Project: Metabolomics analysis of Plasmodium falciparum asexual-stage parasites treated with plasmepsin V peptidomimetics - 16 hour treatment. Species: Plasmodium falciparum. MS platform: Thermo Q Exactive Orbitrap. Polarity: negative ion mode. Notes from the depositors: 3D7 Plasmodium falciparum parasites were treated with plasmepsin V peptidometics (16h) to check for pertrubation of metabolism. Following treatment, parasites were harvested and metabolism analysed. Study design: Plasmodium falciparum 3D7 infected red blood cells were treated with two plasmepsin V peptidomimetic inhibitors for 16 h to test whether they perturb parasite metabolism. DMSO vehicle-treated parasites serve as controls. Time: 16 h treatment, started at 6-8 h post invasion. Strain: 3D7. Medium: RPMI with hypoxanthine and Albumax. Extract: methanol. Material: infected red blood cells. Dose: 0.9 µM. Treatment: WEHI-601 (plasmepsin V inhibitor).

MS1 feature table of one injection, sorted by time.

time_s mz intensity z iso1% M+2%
81 661.453 6.4e4 - - -
81 817.399 5.9e4 - - -
82 188.912 1.1e5 - - -
82 122.952 8.0e4 - - -
82 723.461 5.7e4 - - -
83 724.777 6.6e4 - - -
84 674.799 1.6e5 - - -
84 560.316 1.0e5 - - -
84 1037.157 7.1e4 - - -
84 1089.637 6.4e4 - - -
84 683.773 6.3e4 - - -
85 666.782 8.7e4 - - -
85 100.979 6.9e4 - - -
85 1085.309 6.1e4 - - -
85 842.763 5.7e4 - - -
86 928.717 8.2e4 - - -
86 732.429 7.8e4 - - -
86 710.121 6.7e4 - - -
86 792.745 5.7e4 - - -
87 939.702 7.3e4 - - -
87 838.395 6.2e4 - - -
87 142.982 5.8e4 - - -
88 773.436 6.3e4 - - -
88 783.463 5.7e4 - - -
89 838.060 1.6e5 - - -
89 122.958 8.2e4 - - -
89 1056.650 7.9e4 - - -
90 1001.333 1.3e5 - - -
90 1071.975 7.4e4 - - -
90 486.855 5.6e4 - - -
91 100.979 8.1e4 - - -
91 845.729 6.7e4 - - -
91 746.755 6.6e4 - - -
91 100.973 5.7e4 - - -
92 694.808 1.0e5 - - -
92 224.166 9.5e4 - - -
92 800.771 9.0e4 - - -
92 772.748 7.3e4 - - -
92 207.139 6.8e4 - - -
92 972.684 6.5e4 - - -
94 979.345 9.5e4 - - -
94 557.293 7.7e4 - - -
95 630.835 5.6e4 - - -
96 769.774 9.0e4 - - -
97 928.719 8.7e4 - - -
98 966.014 9.1e4 - - -
98 1085.309 6.7e4 - - -
99 652.816 9.7e4 - - -
100 188.972 1.0e5 - - -
100 122.977 1.0e5 - - -
100 1107.295 8.0e4 - - -
100 188.909 7.9e4 - - -
100 641.824 6.4e4 - - -
100 906.738 5.7e4 - - -
100 820.780 5.6e4 - - -
101 515.850 1.1e5 - - -
101 944.025 1.1e5 - - -
101 739.262 1.0e5 - - -
101 747.789 9.2e4 - - -
101 738.111 7.3e4 - - -
102 599.832 7.1e4 - - -
102 325.904 6.8e4 - - -
102 1056.657 6.7e4 - - -
102 294.938 6.2e4 - - -
103 898.208 9.5e4 - - -
103 1071.975 6.8e4 - - -
103 682.125 6.0e4 - - -
103 931.192 5.4e4 - - -
103 825.060 5.4e4 - - -
103 1049.987 9.9e4 - - -
103 746.755 8.4e4 - - -
103 100.978 6.8e4 - - -
103 842.765 6.1e4 - - -
104 115.076 8.5e4 - - -
104 1037.658 7.1e4 - - -
105 702.793 7.6e4 - - -
105 219.175 5.5e4 - - -
106 707.771 1.9e5 - - -
107 473.859 1.5e5 - - -
107 864.732 1.4e5 - - -
107 736.798 1.3e5 - - -
107 679.504 1.0e5 - - -
108 233.155 6.0e4 - - -
109 767.749 8.2e4 - - -
109 811.765 8.0e4 - - -
109 710.117 6.9e4 - - -
109 789.735 6.3e4 - - -
109 641.825 6.1e4 - - -
109 504.859 5.7e4 - - -
109 100.992 5.5e4 - - -
110 760.755 1.6e5 - - -
110 1116.638 7.9e4 - - -
110 700.483 5.9e4 - - -
111 895.370 1.4e5 - - -
111 705.799 9.8e4 - - -
111 122.957 6.2e4 - - -
111 129.092 5.7e4 - - -
111 928.720 5.5e4 - - -
112 825.062 6.7e4 - - -
113 966.014 1.0e5 - - -
113 96.970 6.1e4 - - -
113 312.011 5.9e4 - - -
113 206.983 5.4e4 - - -
114 188.968 1.2e5 - - -
114 1071.979 1.0e5 - - -
114 228.970 8.3e4 - - -
114 122.983 8.3e4 - - -
114 1056.651 8.0e4 - - -
114 100.997 7.6e4 - - -
114 1037.156 6.0e4 - - -
114 932.696 5.5e4 - - -
115 228.901 7.3e4 - - -
116 1142.619 9.9e4 - - -
116 188.916 9.0e4 - - -
117 758.775 1.3e5 - - -
117 866.719 1.1e5 - - -
117 495.841 1.1e5 - - -
117 171.139 9.8e4 - - -
117 633.299 8.8e4 - - -
117 730.787 7.9e4 - - -
118 116.934 1.3e5 - - -
118 992.689 5.9e4 - - -
118 220.147 5.5e4 - - -
119 613.299 1.3e5 - - -
119 800.772 1.2e5 - - -
119 648.120 1.0e5 - - -
119 188.906 9.1e4 - - -
119 508.837 8.9e4 - - -
119 157.051 7.4e4 - - -
119 221.155 7.3e4 - - -
119 580.814 7.1e4 - - -
120 101.061 1.1e5 - - -
120 652.790 9.9e4 - - -
120 845.230 8.4e4 2 93 -
121 719.097 7.5e4 - - -
121 746.754 6.4e4 - - -
121 236.105 5.8e4 - - -
122 228.908 1.2e5 - - -
122 614.803 9.6e4 - - -
122 122.958 8.2e4 - - -
123 100.979 7.5e4 - - -
123 1037.659 7.0e4 - - -
124 931.193 6.3e4 - - -
125 860.050 1.7e5 - - -
125 663.807 1.2e5 - - -
125 580.313 1.0e5 - - -
125 895.370 9.2e4 - - -
125 1107.298 7.3e4 - - -
126 758.771 8.8e4 - - -
126 719.430 6.1e4 - - -
126 683.772 5.7e4 - - -
126 121.029 5.7e4 - - -
127 700.484 6.2e4 - - -
127 906.737 5.8e4 - - -
128 886.728 1.1e5 - - -
128 1120.630 9.0e4 - - -
129 284.268 7.6e4 - - -
129 939.705 7.3e4 - - -
129 560.817 7.2e4 - - -
130 789.786 7.9e4 - - -
131 811.764 6.8e4 - - -
131 661.455 6.6e4 - - -
132 228.975 6.8e4 - - -
132 100.998 5.8e4 - - -
133 610.825 1.3e5 - - -
133 146.980 1.0e5 - - -
133 557.842 9.7e4 - - -
133 400.814 6.2e4 - - -
134 420.878 8.4e4 - - -
134 928.718 7.6e4 - - -
134 579.276 7.1e4 - - -
135 188.911 1.4e5 - - -
135 228.894 1.1e5 - - -
135 188.972 1.0e5 - - -
135 188.962 9.6e4 - - -
135 228.913 8.0e4 - - -
135 100.974 7.6e4 - - -
135 154.087 7.4e4 - - -
135 227.202 7.2e4 - - -
135 655.290 6.8e4 - - -
135 754.418 6.5e4 - - -
135 122.985 6.1e4 - - -
135 206.917 5.7e4 - - -
136 1056.653 9.0e4 - - -
136 878.211 6.2e4 - - -
137 102.990 1.1e5 - - -
137 866.720 1.1e5 - - -
138 666.281 1.2e5 - - -
138 1001.337 1.2e5 - - -
138 919.700 6.4e4 - - -
139 679.505 8.7e4 - - -
139 122.953 7.6e4 - - -
139 772.748 7.6e4 - - -
139 984.174 6.8e4 - - -
140 767.416 1.7e5 - - -
140 686.281 1.4e5 - - -
140 906.739 9.3e4 - - -
140 769.773 9.0e4 - - -
140 122.977 8.3e4 - - -
140 641.826 7.5e4 - - -
141 122.958 7.5e4 - - -
141 141.982 7.4e4 - - -
141 730.785 6.9e4 - - -
142 1049.986 6.6e4 - - -
142 119.050 6.2e4 - - -
143 515.850 1.3e5 - - -
143 504.860 1.1e5 - - -
144 747.791 1.2e5 - - -
144 122.000 1.0e5 - - -
144 294.938 7.6e4 - - -
145 295.405 1.7e5 - - -
145 895.368 1.1e5 - - -
145 122.977 1.0e5 - - -
145 783.462 8.6e4 - - -
145 1089.638 8.3e4 - - -
146 613.300 1.1e5 - - -
146 381.203 7.9e4 - - -
147 125.900 1.2e5 - - -
147 736.799 9.5e4 - - -
147 966.014 9.5e4 - - -
147 164.964 6.4e4 - - -
147 772.246 1.0e5 - - -
147 845.730 7.7e4 - - -
147 789.784 6.6e4 - - -
148 758.778 1.5e5 - - -
148 979.344 9.8e4 - - -
148 803.073 7.3e4 - - -
149 705.799 1.1e5 - - -
149 683.773 5.6e4 - - -
150 822.754 8.8e4 - - -
150 825.229 8.8e4 - - -
150 1120.630 7.3e4 - - -
150 853.756 7.3e4 - - -
150 548.826 6.9e4 - - -
150 724.775 6.8e4 - - -
150 772.748 6.6e4 - - -
151 188.907 1.1e5 - - -
151 917.725 8.1e4 - - -
151 652.814 7.6e4 - - -
151 754.420 7.2e4 - - -
151 817.399 6.3e4 - - -
152 228.889 8.2e4 - - -
152 100.979 7.5e4 - - -
152 992.691 6.8e4 - - -
152 122.951 6.5e4 - - -
152 100.973 6.0e4 - - -
153 666.281 1.3e5 - - -
153 792.243 1.2e5 - - -
153 122.958 9.7e4 - - -
153 630.835 6.6e4 - - -
154 228.908 1.3e5 - - -
155 188.967 8.2e4 - - -
156 739.263 1.2e5 - - -
156 233.103 8.8e4 - - -
156 864.737 8.1e4 - - -
157 100.996 5.8e4 - - -
158 719.264 1.2e5 2 85 -
158 652.791 9.8e4 - - -
158 508.836 9.6e4 - - -
158 143.035 6.8e4 - - -
159 746.756 7.4e4 - - -
159 906.738 6.7e4 - - -
159 524.868 6.7e4 - - -
159 768.085 5.7e4 - - -
160 1003.671 1.1e5 - - -
160 112.986 7.9e4 - - -
160 1071.979 6.7e4 - - -
160 928.721 6.5e4 - - -
161 1056.651 1.0e5 - - -
161 129.056 7.0e4 - - -
161 580.814 6.4e4 - - -
162 228.913 8.5e4 - - -
162 294.938 7.4e4 - - -
163 303.909 1.6e5 - - -
163 277.144 5.9e4 - - -
164 652.816 1.0e5 - - -
164 864.728 1.0e5 - - -
164 686.280 9.1e4 - - -
164 732.429 6.4e4 - - -
164 724.776 6.0e4 - - -
165 747.790 1.1e5 - - -
165 878.209 9.3e4 - - -
165 767.750 6.4e4 - - -
165 655.289 5.7e4 2 47 -
166 643.798 1.3e5 - - -
167 813.735 9.4e4 - - -
167 648.119 6.6e4 - - -
167 700.484 6.3e4 - - -
168 944.024 9.7e4 - - -
168 560.817 6.4e4 - - -
168 860.051 1.4e5 - - -
168 866.719 1.2e5 - - -
168 682.126 5.8e4 - - -
169 101.989 1.4e5 - - -
169 855.729 1.3e5 - - -
169 557.842 1.2e5 - - -
169 487.305 1.1e5 - - -
169 730.785 1.1e5 - - -
169 686.779 7.2e4 - - -
170 420.877 1.2e5 - - -
172 686.281 1.1e5 - - -
173 273.925 1.0e5 - - -
173 325.904 8.5e4 - - -
173 294.938 7.4e4 - - -
173 1001.336 7.0e4 - - -
174 732.094 2.0e5 - - -
174 661.451 9.0e4 - - -
174 100.978 8.1e4 - - -
175 705.799 1.1e5 - - -
175 121.030 6.0e4 - - -
176 811.762 9.8e4 - - -
176 171.139 8.6e4 - - -
176 783.465 6.7e4 - - -
176 904.759 6.2e4 - - -
177 557.294 9.0e4 - - -
177 800.773 7.8e4 - - -
178 122.977 9.9e4 - - -
178 206.047 9.3e4 - - -
178 853.755 8.4e4 - - -
178 630.834 8.3e4 - - -
179 833.742 1.1e5 - - -
180 100.992 7.1e4 - - -
180 898.210 7.0e4 - - -
181 686.281 1.0e5 - - -
181 633.298 9.4e4 - - -
182 838.061 1.6e5 - - -
183 94.981 2.5e5 - - -
183 186.972 1.5e5 - - -
183 169.098 1.3e5 - - -
183 736.798 1.3e5 - - -
183 895.370 1.2e5 - - -
183 694.808 1.1e5 - - -
183 702.794 8.3e4 - - -
183 727.781 8.1e4 - - -
183 724.774 8.1e4 - - -
184 1003.670 1.2e5 - - -
184 643.797 1.1e5 - - -
184 122.982 7.2e4 - - -
184 1015.002 7.2e4 - - -
185 537.832 1.5e5 - - -
185 1142.620 1.2e5 - - -
185 1001.334 1.0e5 - - -
185 100.979 8.0e4 - - -
185 557.842 8.0e4 - - -
186 648.119 1.1e5 - - -
186 845.229 1.0e5 - - -
186 228.913 8.5e4 - - -
186 420.877 7.6e4 - - -
186 164.964 5.5e4 - - -
187 754.085 1.9e5 - - -
187 188.925 1.3e5 - - -
188 146.980 1.2e5 - - -
188 125.900 9.6e4 - - -
188 739.761 8.0e4 - - -
188 772.748 5.8e4 - - -
189 719.765 1.2e5 - - -
189 855.727 1.2e5 - - -
189 886.729 8.5e4 - - -
189 599.833 8.2e4 - - -
189 928.715 7.2e4 - - -
190 652.815 9.8e4 - - -
190 547.828 7.1e4 - - -
190 710.118 6.5e4 - - -
190 100.997 5.9e4 - - -
190 526.832 2.6e5 - - -
190 780.761 1.8e5 - - -
190 199.170 1.1e5 - - -
190 495.293 1.1e5 - - -
190 813.737 1.0e5 - - -
190 91.639 9.5e4 - - -
190 746.755 8.1e4 - - -
190 548.826 7.0e4 - - -
191 873.381 1.2e5 - - -
191 716.790 1.1e5 - - -
191 188.968 1.1e5 - - -
191 966.013 1.0e5 - - -
191 188.917 1.0e5 - - -
191 1089.637 9.1e4 - - -
191 228.970 8.5e4 - - -
191 188.905 8.1e4 - - -
191 228.901 8.0e4 - - -
191 792.745 7.6e4 - - -
191 100.979 6.6e4 - - -
192 379.890 8.1e4 - - -
192 906.734 7.2e4 - - -
192 895.706 7.0e4 - - -
193 767.416 2.0e5 - - -
193 1049.986 8.0e4 - - -
193 972.683 6.6e4 - - -
193 622.317 5.9e4 - - -
194 123.902 1.4e5 - - -
194 752.768 6.3e4 - - -
195 368.884 1.7e5 - - -
195 845.730 7.3e4 - - -
196 652.787 1.2e5 - - -
196 560.817 6.5e4 - - -
196 939.707 6.0e4 - - -
197 666.281 1.3e5 2 53 -
197 826.731 1.1e5 - - -
197 979.343 1.0e5 - - -
